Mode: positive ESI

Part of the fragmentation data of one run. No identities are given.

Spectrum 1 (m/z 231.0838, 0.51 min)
mass/charge  I
84.045  56
110.061  64
111.046  59
115.053  70
116.987  64
121.065  67
125.071  59
131.050  72
135.085  64
138.071  75
150.054  56
151.052  75
153.032  59
154.035  91
157.035  83
159.081  53
182.052  72
185.083  70
190.999  61
212.086  104
221.066  61
231.084  1000

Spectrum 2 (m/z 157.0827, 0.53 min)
mass/charge  I
83.049  50
83.080  46
93.069  41
95.049  57
97.027  52
97.060  118
97.077  81
99.046  74
101.057  50
111.046  74
115.035  57
128.032  98
133.056  48
138.021  44
139.076  111
139.094  70
140.029  70
141.054  79
141.090  94
143.032  57
144.965  48
157.085  1000

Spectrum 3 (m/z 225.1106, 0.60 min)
mass/charge  I
83.042  52
101.060  84
103.041  59
108.046  52
113.109  55
118.919  66
121.081  43
125.057  50
132.099  52
135.058  87
138.039  57
146.088  68
149.039  57
163.043  57
163.096  48
167.111  75
193.066  66
207.065  73
209.073  121
209.103  100
209.156  59
225.111  1000

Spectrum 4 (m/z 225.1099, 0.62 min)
mass/charge  I
103.075  73
107.049  77
109.064  90
127.074  63
138.055  80
143.104  77
154.084  90
161.089  103
162.049  143
167.042  100
189.040  87
191.049  77
202.969  60
203.064  77
205.765  107
207.079  63
209.047  70
209.099  80
225.109  1000

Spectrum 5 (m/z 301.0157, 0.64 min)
mass/charge  I
102.096  45
115.040  46
124.077  36
136.085  58
144.998  59
149.076  46
167.072  58
177.094  51
185.082  69
186.088  364
187.031  48
187.086  53
204.033  129
205.034  59
221.058  1000
222.060  175
223.054  160
234.059  52
265.074  46
283.136  46
299.144  79
301.014  337

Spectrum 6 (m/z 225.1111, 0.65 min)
mass/charge  I
105.071  39
127.030  42
136.924  61
137.060  40
148.114  51
160.991  53
162.054  40
163.042  61
165.106  49
167.077  63
180.098  46
181.068  44
191.039  58
191.176  40
206.089  65
206.124  96
207.089  46
207.133  51
207.152  56
208.061  84
209.061  47
225.110  1000

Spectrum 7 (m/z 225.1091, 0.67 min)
mass/charge  I
111.985  58
123.041  96
126.052  49
137.085  58
139.039  67
144.044  58
145.048  51
165.986  54
167.058  60
173.079  56
178.086  49
179.069  51
186.093  58
197.046  49
197.078  67
203.067  56
206.077  105
206.125  58
209.153  54
210.169  58
215.093  60
225.110  1000

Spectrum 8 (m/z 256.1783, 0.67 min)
mass/charge  I
89.059  168
123.049  86
125.092  61
127.077  54
133.085  93
134.090  103
139.044  75
141.089  91
151.043  56
153.052  56
171.030  68
177.113  114
195.127  68
196.093  56
203.182  79
211.079  79
215.270  63
219.052  89
221.059  56
223.061  58
239.147  1000
240.148  117

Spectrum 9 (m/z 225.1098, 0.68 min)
mass/charge  I
111.044  34
112.086  46
125.948  41
127.039  38
137.025  43
153.125  45
155.073  39
159.080  41
161.061  74
163.112  48
171.104  51
179.069  51
180.008  36
181.141  74
190.053  34
192.026  43
194.053  36
206.115  70
207.062  41
208.056  91
215.018  34
225.107  1000

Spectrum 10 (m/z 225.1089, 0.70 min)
mass/charge  I
127.075  39
129.076  63
132.052  60
135.034  63
137.023  70
142.039  93
148.080  53
150.086  49
158.054  53
161.068  100
164.040  65
165.092  63
171.058  58
177.041  67
177.093  46
180.017  74
186.092  74
206.025  44
206.080  46
225.109  1000

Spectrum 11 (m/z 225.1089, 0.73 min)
mass/charge  I
86.055  48
87.047  61
90.063  62
110.059  59
144.085  35
149.185  59
151.111  40
153.035  86
164.124  51
173.046  37
177.013  42
179.114  77
180.977  37
185.049  50
188.058  37
189.044  46
191.101  44
207.024  66
207.118  50
209.079  39
209.150  50
225.109  1000

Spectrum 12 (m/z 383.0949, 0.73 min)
mass/charge  I
95.083  76
171.040  89
189.048  79
197.084  86
199.095  159
207.019  79
210.120  83
211.093  89
212.094  76
217.061  89
221.028  73
223.021  89
223.090  111
225.112  162
226.113  111
259.061  73
294.151  133
295.041  83
337.042  89
362.016  108
380.711  98
383.098  1000

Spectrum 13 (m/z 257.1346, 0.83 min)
mass/charge  I
89.060  419
90.065  33
107.068  31
133.085  467
143.106  31
151.078  42
158.099  41
169.023  28
176.074  31
177.112  84
180.090  35
188.985  36
196.136  30
200.016  39
215.066  39
217.035  33
236.090  32
239.099  54
239.147  1000
240.112  31
245.040  31
257.135  67

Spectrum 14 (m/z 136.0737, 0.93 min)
mass/charge  I
119.049  116
136.073  1000

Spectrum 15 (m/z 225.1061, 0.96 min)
mass/charge  I
95.046  129
114.090  1000
116.986  74
120.100  117
127.112  102
139.053  156
151.035  164
151.062  98
154.941  133
161.098  164
165.129  144
168.055  117
177.041  98
178.087  98
181.016  121
181.082  113
189.147  102
190.095  109
194.065  133
203.047  90
207.140  74
209.154  82

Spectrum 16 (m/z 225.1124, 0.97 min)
mass/charge  I
99.044  48
111.044  48
114.092  280
127.115  77
130.064  39
139.073  59
167.025  50
174.970  50
178.087  29
187.082  34
191.110  39
194.055  42
195.058  31
200.969  37
203.056  50
204.079  43
209.133  90
213.037  33
215.022  29
215.117  37
223.052  29
225.110  1000

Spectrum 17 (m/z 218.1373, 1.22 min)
mass/charge  I
99.047  101
109.060  42
114.086  27
131.002  27
139.120  29
141.078  55
148.076  27
155.105  70
159.075  27
159.104  52
162.976  39
165.090  88
167.107  36
171.064  73
179.073  31
183.101  1000
184.107  97
189.078  41
201.114  34
201.156  49
202.117  36
213.011  29

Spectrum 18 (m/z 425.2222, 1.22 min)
mass/charge  I
123.079  36
151.097  58
167.034  63
204.080  53
204.112  47
213.102  72
221.080  41
223.095  801
224.093  42
225.110  1000
226.107  119
227.090  35
227.146  38
247.038  38
253.036  38
300.152  38
311.159  52
316.122  36
332.056  38
340.152  39
344.995  38
394.125  38

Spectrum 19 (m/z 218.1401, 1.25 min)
mass/charge  I
95.082  63
97.065  46
99.041  39
101.060  35
109.053  46
123.078  63
125.008  58
127.073  35
137.102  40
138.079  56
141.085  44
155.077  44
165.095  102
166.078  42
167.085  39
177.007  40
177.087  58
183.101  1000
184.101  113
185.114  77
197.076  40
201.113  229

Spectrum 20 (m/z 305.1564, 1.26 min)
mass/charge  I
113.059  43
130.155  45
135.046  45
143.109  52
151.040  50
159.077  69
165.033  60
183.178  52
198.055  54
198.097  67
201.003  88
214.023  67
243.089  60
251.130  43
251.162  43
255.053  50
265.062  43
275.081  50
288.112  60
288.974  45
303.139  168
305.154  1000

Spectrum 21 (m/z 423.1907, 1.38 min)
mass/charge  I
133.090  26
197.016  31
221.080  24
223.093  1000
224.095  139
225.105  406
239.112  26
239.156  28
249.086  33
250.938  28
259.093  23
266.044  36
277.042  31
278.111  25
291.085  45
293.070  23
297.032  29
321.127  25
341.106  41
347.125  33
402.139  24
403.147  23

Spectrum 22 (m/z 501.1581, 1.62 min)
mass/charge  I
143.045  76
181.077  126
183.101  94
188.126  88
207.069  120
211.105  82
218.003  82
223.093  88
267.122  191
268.114  85
281.141  94
283.119  109
284.166  94
297.126  94
299.146  205
322.163  94
383.111  114
401.114  82
402.134  91
418.157  123
484.324  100
501.153  1000

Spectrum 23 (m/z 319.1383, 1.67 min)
mass/charge  I
107.071  69
137.061  99
158.996  125
161.065  67
169.198  112
175.111  56
185.096  48
199.027  64
203.153  56
207.054  69
208.138  48
209.082  85
218.118  69
250.174  61
251.093  64
259.089  53
261.132  91
267.158  75
281.099  59
282.102  67
313.037  61
319.135  1000

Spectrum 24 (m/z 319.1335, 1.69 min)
mass/charge  I
93.070  69
109.063  79
120.987  52
163.032  82
167.067  54
173.097  69
182.035  84
182.092  87
188.073  62
189.010  52
197.101  62
199.077  52
207.046  49
250.111  64
255.057  64
261.130  181
277.077  62
303.100  54
303.143  92
317.168  104
317.225  77
319.137  1000

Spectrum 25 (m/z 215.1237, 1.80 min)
mass/charge  I
99.043  90
123.046  66
127.048  111
127.073  73
130.999  59
153.051  73
153.091  80
163.038  101
163.075  66
169.082  90
172.133  90
179.026  80
181.083  569
185.078  83
190.066  108
196.063  66
197.124  132
199.106  146
200.093  69
209.031  94
210.072  56
215.123  1000

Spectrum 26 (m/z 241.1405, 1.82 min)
mass/charge  I
79.053  93
84.960  65
85.022  124
95.085  90
108.040  71
109.067  74
123.013  90
123.043  90
126.093  71
143.087  81
159.080  71
160.058  90
170.043  87
177.087  87
183.029  74
185.082  87
195.071  93
196.068  102
209.066  74
225.107  74
239.133  71
241.140  1000

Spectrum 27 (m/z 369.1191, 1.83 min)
mass/charge  I
86.059  878
99.083  714
110.978  531
121.101  490
125.058  633
133.085  531
137.020  633
137.045  531
145.091  776
163.077  531
171.054  510
203.062  572
209.081  918
216.065  572
241.096  510
243.120  572
261.070  674
268.972  510
319.178  674
351.195  592
367.133  1000
367.193  551

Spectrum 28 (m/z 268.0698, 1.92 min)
mass/charge  I
99.048  468
107.087  355
123.080  371
127.076  710
144.004  387
147.113  484
152.072  371
153.087  645
177.109  516
178.009  403
180.019  452
184.032  661
193.093  468
209.113  1000
219.015  371
221.059  468
227.055  436
231.024  371
233.076  371
250.146  468
250.171  371
260.064  403

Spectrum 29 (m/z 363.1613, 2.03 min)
mass/charge  I
95.047  34
111.118  51
157.124  35
183.120  35
185.078  40
195.067  59
201.149  37
240.081  39
241.035  31
241.116  34
259.062  63
263.063  34
269.064  67
271.119  35
277.101  35
296.137  34
305.156  64
306.161  40
311.133  30
345.246  39
347.169  57
363.162  1000

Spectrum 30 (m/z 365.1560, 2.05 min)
mass/charge  I
121.099  45
158.137  45
185.103  40
185.127  52
188.071  42
193.049  67
194.069  57
204.084  42
236.086  46
237.043  43
245.022  55
250.124  55
254.115  43
270.107  42
273.106  40
297.117  43
301.002  43
302.069  40
305.152  115
311.157  45
363.160  1000
365.157  662
